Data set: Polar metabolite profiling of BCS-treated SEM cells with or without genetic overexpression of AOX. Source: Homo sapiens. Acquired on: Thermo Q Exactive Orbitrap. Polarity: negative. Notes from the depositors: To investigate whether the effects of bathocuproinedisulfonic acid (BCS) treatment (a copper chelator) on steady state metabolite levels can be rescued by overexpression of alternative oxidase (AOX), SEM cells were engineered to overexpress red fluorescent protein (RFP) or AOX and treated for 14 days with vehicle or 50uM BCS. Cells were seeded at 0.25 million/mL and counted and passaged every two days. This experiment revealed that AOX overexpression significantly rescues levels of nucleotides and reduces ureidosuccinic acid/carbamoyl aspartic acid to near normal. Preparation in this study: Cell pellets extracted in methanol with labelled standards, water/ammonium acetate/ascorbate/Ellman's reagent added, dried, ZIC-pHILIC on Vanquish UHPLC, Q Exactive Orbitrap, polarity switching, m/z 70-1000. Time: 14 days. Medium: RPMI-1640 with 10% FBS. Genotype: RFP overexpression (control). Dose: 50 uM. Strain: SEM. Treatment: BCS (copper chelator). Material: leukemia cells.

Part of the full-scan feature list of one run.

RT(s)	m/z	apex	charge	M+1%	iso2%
526	170.028	6.8e4	-	-	-
526	397.081	6.4e4	-	-	-
528	171.103	3.4e5	-	-	-
528	185.082	1.8e5	-	-	-
528	98.025	1.2e5	-	-	-
528	256.996	1.1e5	-	-	-
528	431.010	1.0e5	-	-	-
528	298.047	1.0e5	-	-	-
528	159.103	9.4e4	-	-	-
528	663.152	7.9e4	-	-	-
528	269.212	7.4e4	-	-	-
528	187.061	7.2e4	-	-	-
528	152.035	7.1e4	-	-	-
528	545.080	6.7e4	-	-	-
528	413.057	6.6e4	-	-	-
528	142.051	6.3e4	-	-	-
528	223.134	6.2e4	-	-	-
529	401.057	5.5e5	1	15	-
529	87.045	3.8e5	-	-	-
529	163.073	3.2e5	-	-	-
529	154.062	2.2e5	-	-	-
529	419.068	1.6e5	-	-	-
529	221.030	1.2e5	-	-	-
529	333.077	8.9e4	-	-	-
529	219.015	8.2e4	-	-	-
529	430.112	7.7e4	-	-	-
529	281.015	6.9e4	-	-	-
529	100.004	6.3e4	-	-	-
530	272.089	4.9e5	-	-	-
530	265.056	1.8e5	1	6	-
530	448.122	1.0e5	1	13	-
531	88.040	1.0e6	-	-	-
531	347.026	6.8e5	1	15	-
531	166.054	2.8e5	-	-	-
531	256.095	2.7e5	1	4	-
531	435.078	1.9e5	-	-	-
531	159.066	1.5e5	-	-	-
531	235.170	1.3e5	-	-	-
531	198.986	1.0e5	-	-	-
531	205.035	8.8e4	-	-	-
531	292.072	7.9e4	-	-	-
531	303.035	6.1e4	-	-	-
532	439.148	9.5e5	1	20	4
532	171.006	1.2e6	-	-	-
532	318.096	6.8e5	1	11	-
532	71.014	5.3e5	-	-	-
532	665.122	4.1e5	1	22	-
532	341.073	2.3e5	-	-	-
532	197.022	2.2e5	-	-	-
532	88.988	1.7e5	-	-	-
532	261.149	1.4e5	-	-	-
532	331.555	1.2e5	-	-	-
532	149.009	1.2e5	-	-	-
532	458.902	1.2e5	-	-	-
532	130.998	1.1e5	-	-	-
532	205.160	8.3e4	-	-	-
532	461.074	7.6e4	-	-	-
532	307.212	7.2e4	-	-	-
532	686.102	6.7e4	-	-	-
532	363.056	5.9e4	-	-	-
532	460.900	5.5e4	-	-	-
533	349.058	1.2e6	-	-	-
533	348.062	3.0e5	-	-	-
533	316.035	5.8e4	-	-	-
534	391.032	9.3e5	-	-	-
534	102.020	4.7e5	-	-	-
534	245.030	2.9e5	-	-	-
534	339.057	2.4e5	-	-	-
534	432.024	1.9e5	1	27	-
534	210.033	1.9e5	-	-	-
534	390.036	1.9e5	-	-	-
534	347.043	1.5e5	-	-	-
534	242.080	1.4e5	-	-	-
534	405.048	1.2e5	-	-	-
534	372.031	1.1e5	-	-	-
534	389.034	1.1e5	-	-	-
534	506.096	1.1e5	-	-	-
534	383.985	1.1e5	-	-	-
534	335.079	1.0e5	-	-	-
534	356.030	9.8e4	-	-	-
534	319.048	9.8e4	-	-	-
534	321.014	8.4e4	-	-	-
534	269.248	8.3e4	-	-	-
534	431.030	5.9e4	-	-	-
534	409.008	5.8e4	-	-	-
534	607.938	5.6e4	-	-	-
535	390.048	4.9e5	-	-	-
535	278.998	1.5e5	-	-	-
535	557.143	6.4e4	-	-	-
535	432.127	6.6e5	1	10	-
535	407.012	4.9e5	-	-	-
535	392.052	4.6e5	-	-	-
535	92.047	3.1e5	-	-	-
535	220.179	3.1e5	-	-	-
535	227.202	3.1e5	-	-	-
535	608.160	2.7e5	1	19	-
535	249.149	2.2e5	-	-	-
535	389.053	2.1e5	-	-	-
535	381.110	2.0e5	-	-	-
535	361.022	2.0e5	-	-	-
535	343.042	1.9e5	-	-	-
535	277.144	1.9e5	-	-	-
535	615.183	1.7e5	1	19	-
535	286.919	1.7e5	-	-	-
535	297.882	1.2e5	-	-	-
535	330.979	1.1e5	-	-	-
535	327.033	9.9e4	-	-	-
535	372.066	8.9e4	-	-	-
537	201.021	6.2e5	-	-	-
537	165.019	4.8e5	-	-	-
537	233.030	2.8e5	-	-	-
537	233.155	2.6e5	-	-	-
537	499.050	2.2e5	-	-	-
537	506.039	2.0e5	-	-	-
538	322.021	8.7e5	-	-	-
538	353.993	6.8e5	-	-	-
538	126.003	6.4e5	-	-	-
538	454.156	4.6e5	-	-	-
538	357.027	4.3e5	-	-	-
538	371.066	2.8e5	-	-	-
539	489.068	1.5e5	1	26	-
539	359.090	9.8e4	-	-	-
539	501.216	7.9e4	-	-	-
539	419.009	7.8e4	-	-	-
539	521.035	6.8e4	-	-	-
539	535.074	5.1e5	-	-	-
539	302.035	4.3e5	-	-	-
541	271.004	7.7e5	1	4	5
541	457.089	6.1e4	-	-	-
541	498.042	6.1e4	-	-	-
541	624.069	5.6e4	-	-	-
541	249.023	6.0e5	-	-	-
542	456.086	8.3e5	-	-	-
542	301.043	7.4e5	-	-	-
542	227.201	5.4e5	-	-	-
542	354.995	3.7e5	-	-	-
542	408.004	3.3e5	-	-	-
544	117.008	9.2e5	-	-	-
545	351.103	2.7e5	-	-	-
545	351.022	2.0e5	1	14	-
545	417.045	6.6e4	-	-	-
545	522.087	1.1e6	1	14	4
547	351.012	2.5e5	-	-	-
547	73.029	7.6e5	-	-	-
547	256.236	4.8e5	-	-	-
547	382.062	3.4e5	-	-	-
548	478.068	5.7e4	-	-	-
548	346.056	9.8e5	1	32	3
548	143.107	8.0e5	-	-	-
548	234.992	5.8e5	-	-	-
548	376.040	4.5e5	-	-	-
548	471.069	3.3e5	-	-	-
549	544.067	6.9e4	-	-	-
550	393.013	8.9e5	-	-	-
550	549.057	6.5e5	-	-	-
550	376.005	4.8e5	-	-	-
551	426.937	2.7e5	-	-	-
551	259.986	2.3e5	-	-	-
551	260.992	1.5e5	-	-	-
551	365.994	7.3e4	-	-	-
551	539.025	6.5e4	-	-	-
551	541.022	5.7e4	-	-	-
551	152.989	1.3e6	-	-	-
551	83.014	1.2e6	-	-	-
551	105.019	1.1e6	-	-	-
553	173.009	1.1e6	-	-	-
553	361.047	1.0e6	1	39	-
553	293.175	4.0e5	-	-	-
554	536.076	5.6e4	-	-	-
554	540.052	3.7e5	-	-	-
554	249.149	3.5e5	-	-	-
554	350.050	3.0e5	-	-	-
555	662.103	2.3e5	1	23	-
555	390.079	9.4e4	-	-	-
555	532.062	6.8e4	-	-	-
556	364.990	1.1e6	-	-	-
556	389.013	1.0e6	-	-	-
556	533.058	8.0e5	-	-	-
556	176.090	7.7e5	-	-	-
556	334.076	6.7e5	-	-	-
556	175.315	6.4e5	-	-	-
556	392.052	4.3e5	-	-	-
556	333.068	4.1e5	-	-	-
557	253.002	9.4e5	1	4	-
557	529.084	3.3e5	1	9	-
558	394.017	8.8e4	-	-	-
558	377.005	6.8e4	-	-	-
559	550.060	3.5e5	-	-	-
559	233.154	3.1e5	-	-	-
560	359.090	8.8e4	-	-	-
560	335.078	6.2e4	-	-	-
560	131.046	8.3e5	-	-	-
560	565.037	4.9e5	1	14	-
562	175.967	4.1e5	-	-	-
563	128.007	3.9e5	-	-	-
563	170.009	3.9e5	-	-	-
563	587.026	2.3e5	-	-	-
563	543.059	2.2e5	-	-	-
563	466.988	2.1e5	-	-	-
563	339.959	2.0e5	-	-	-
563	534.079	1.7e5	-	-	-
564	571.054	3.3e5	-	-	-
564	345.059	9.5e4	-	-	-
565	182.009	1.1e6	-	-	-
565	306.985	9.6e5	1	28	-
565	155.000	4.1e5	-	-	-
565	241.217	2.6e5	-	-	-
565	300.040	2.1e5	-	-	-
565	557.058	1.6e5	1	17	-
565	551.068	1.6e5	-	-	-
565	346.041	1.4e5	-	-	-
565	577.034	1.4e5	-	-	-
565	532.090	1.4e5	-	-	-
565	386.113	1.3e5	-	-	-
566	437.020	4.7e5	1	11	-
566	254.991	6.1e5	1	3	-
566	80.965	5.9e5	-	-	-
566	386.066	5.3e5	-	-	-
566	165.019	4.8e5	-	-	-
566	390.035	4.7e5	-	-	-
566	573.031	4.6e5	1	27	7
566	197.006	3.9e5	-	-	-
566	284.267	1.9e5	-	-	-
566	682.132	1.8e5	1	23	-
566	377.042	1.8e5	-	-	-
566	398.002	1.6e5	-	-	-
566	487.200	1.5e5	-	-	-
566	330.980	1.3e5	-	-	-
566	247.046	1.2e5	-	-	-
566	563.986	1.1e5	-	-	-
566	324.094	1.1e5	-	-	-
566	261.073	1.0e5	-	-	-
566	315.012	9.5e4	-	-	-
566	295.067	9.4e4	-	-	-
567	392.052	6.4e5	-	-	-
567	201.021	4.9e5	-	-	-
567	278.998	2.5e5	-	-	-
567	161.046	2.4e5	-	-	-
567	201.981	2.2e5	-	-	-
567	88.004	2.2e5	-	-	-
567	392.036	1.9e5	-	-	-
567	278.060	1.2e5	-	-	-
567	407.044	1.0e5	-	-	-
567	461.074	1.0e5	-	-	-
567	295.885	9.4e4	-	-	-
567	436.024	9.1e4	-	-	-
567	249.024	9.1e4	-	-	-
567	425.038	8.4e4	-	-	-
567	381.026	7.3e4	-	-	-
567	506.095	7.0e4	-	-	-
567	459.905	7.0e4	-	-	-
567	297.883	6.7e4	-	-	-
569	309.019	4.4e5	1	15	-
569	128.035	1.2e6	-	-	-
569	396.998	4.0e5	-	-	-
569	171.103	3.7e5	-	-	-
569	361.022	3.5e5	-	-	-
569	226.018	2.9e5	-	-	-
569	161.009	2.9e5	-	-	-
569	143.071	2.6e5	-	-	-
569	321.046	2.4e5	-	-	-
569	389.034	1.9e5	-	-	-
569	154.015	1.8e5	-	-	-
569	327.033	1.6e5	-	-	-
569	205.160	1.2e5	-	-	-
569	489.069	1.1e5	-	-	-
569	464.990	1.0e5	-	-	-
569	125.024	9.9e4	-	-	-
569	273.092	8.0e4	-	-	-
569	313.037	7.5e4	-	-	-
569	225.149	7.5e4	-	-	-
569	243.062	7.4e4	-	-	-
569	515.089	7.1e4	-	-	-
569	227.129	7.1e4	-	-	-
569	343.029	6.9e4	-	-	-
569	249.061	6.2e4	-	-	-
569	223.046	6.1e4	-	-	-
569	663.153	5.8e4	-	-	-
569	248.079	5.7e4	-	-	-
570	190.036	3.7e5	-	-	-
570	139.023	2.0e5	-	-	-
570	122.025	2.0e5	-	-	-
570	336.020	1.7e5	-	-	-
570	164.035	1.1e5	-	-	-
570	337.012	9.9e4	-	-	-
570	173.045	8.9e4	-	-	-
570	148.994	8.6e4	-	-	-
570	102.028	8.6e4	-	-	-
570	213.149	7.6e4	-	-	-
570	198.060	7.1e4	-	-	-
570	275.092	6.4e4	-	-	-
570	406.032	6.3e4	-	-	-
572	471.025	8.1e4	-	-	-
572	353.009	6.7e4	-	-	-
572	102.056	6.0e5	-	-	-
572	323.062	2.9e5	1	14	-
572	277.144	1.8e5	1	23	-
572	98.967	1.3e5	-	-	-
572	100.012	1.2e5	-	-	-
572	96.009	7.9e4	-	-	-
572	370.059	7.8e4	-	-	-
572	278.002	6.9e4	-	-	-
572	227.165	6.0e4	-	-	-
573	408.060	2.1e5	-	-	-
573	306.985	1.3e6	-	-	-
573	257.981	1.3e6	1	14	-
573	104.035	6.5e5	-	-	-
573	71.014	4.4e5	-	-	-
573	570.998	3.8e5	-	-	-
573	305.051	3.6e5	-	-	-
573	146.039	2.9e5	-	-	-
573	535.026	2.6e5	-	-	-
573	127.999	2.2e5	-	-	-
573	166.054	2.0e5	-	-	-
573	137.024	1.9e5	-	-	-
573	108.042	1.9e5	-	-	-
573	390.048	1.8e5	-	-	-
573	374.053	1.7e5	-	-	-
573	208.986	1.7e5	-	-	-
573	426.937	1.7e5	-	-	-
573	157.051	1.6e5	-	-	-
573	143.035	1.3e5	-	-	-
573	127.076	1.2e5	-	-	-
573	123.015	1.1e5	-	-	-
573	250.144	1.0e5	-	-	-
573	308.981	9.8e4	-	-	-
573	407.063	9.7e4	-	-	-
573	155.071	9.0e4	-	-	-
573	333.077	8.5e4	-	-	-
573	365.994	7.2e4	-	-	-
573	138.014	7.1e4	-	-	-
573	138.016	7.1e4	-	-	-
573	260.992	6.2e4	-	-	-
573	561.077	5.6e4	-	-	-
575	453.015	1.0e5	-	-	-
575	356.976	6.4e4	-	-	-
575	344.060	5.7e5	-	-	-
575	74.025	5.3e5	-	-	-
575	349.041	2.4e5	1	14	-
575	136.040	2.3e5	-	-	-
575	171.066	2.0e5	-	-	-
575	409.008	1.9e5	-	-	-
575	185.155	1.8e5	-	-	-
575	201.113	1.5e5	-	-	-
575	228.996	1.3e5	-	-	-
575	130.014	1.2e5	-	-	-
575	193.007	1.1e5	-	-	-
575	187.061	1.1e5	-	-	-
575	372.039	1.0e5	-	-	-
575	338.073	1.0e5	-	-	-
575	200.025	9.8e4	-	-	-
575	344.048	9.1e4	-	-	-
575	250.093	8.7e4	-	-	-
575	206.030	8.7e4	-	-	-
575	412.063	7.6e4	-	-	-
575	349.019	7.1e4	-	-	-
575	349.059	6.9e4	-	-	-
575	568.111	6.4e4	-	-	-
576	315.081	7.0e5	1	14	1
576	366.068	1.3e5	-	-	-
576	102.056	1.3e6	-	-	-
576	332.075	6.9e5	-	-	-
576	364.991	6.7e5	-	-	-
576	168.028	5.9e5	-	-	-
576	277.056	5.7e5	-	-	-
576	570.997	5.6e5	-	-	-
576	175.085	5.2e5	-	-	-
576	129.056	3.6e5	-	-	-
576	390.080	3.1e5	1	13	-
576	138.986	2.3e5	-	-	-
576	426.937	2.3e5	-	-	-
576	353.054	2.0e5	1	8	-
576	339.057	1.9e5	-	-	-
576	392.064	1.8e5	-	-	-
576	319.048	1.6e5	-	-	-
576	387.067	1.4e5	-	-	-
576	331.046	1.3e5	-	-	-
576	229.986	1.3e5	-	-	-
576	232.082	1.2e5	-	-	-
576	276.072	9.9e4	-	-	-
576	409.098	9.1e4	-	-	-
576	100.040	8.7e4	-	-	-
576	202.003	8.6e4	-	-	-
576	275.013	8.4e4	-	-	-
576	291.160	8.2e4	-	-	-
576	135.971	8.0e4	-	-	-
576	330.064	7.8e4	-	-	-
576	337.062	7.1e4	-	-	-
576	350.975	6.7e4	-	-	-
576	322.078	5.6e4	-	-	-
578	407.027	1.2e5	-	-	-
578	265.020	7.9e4	-	-	-
578	294.083	6.3e4	-	-	-
578	96.970	7.7e5	-	-	-
578	347.043	1.6e5	-	-	-
578	99.045	9.5e4	-	-	-
578	536.029	9.4e4	-	-	-
578	380.047	9.1e4	-	-	-
578	133.087	8.1e4	-	-	-
578	159.030	7.9e4	-	-	-
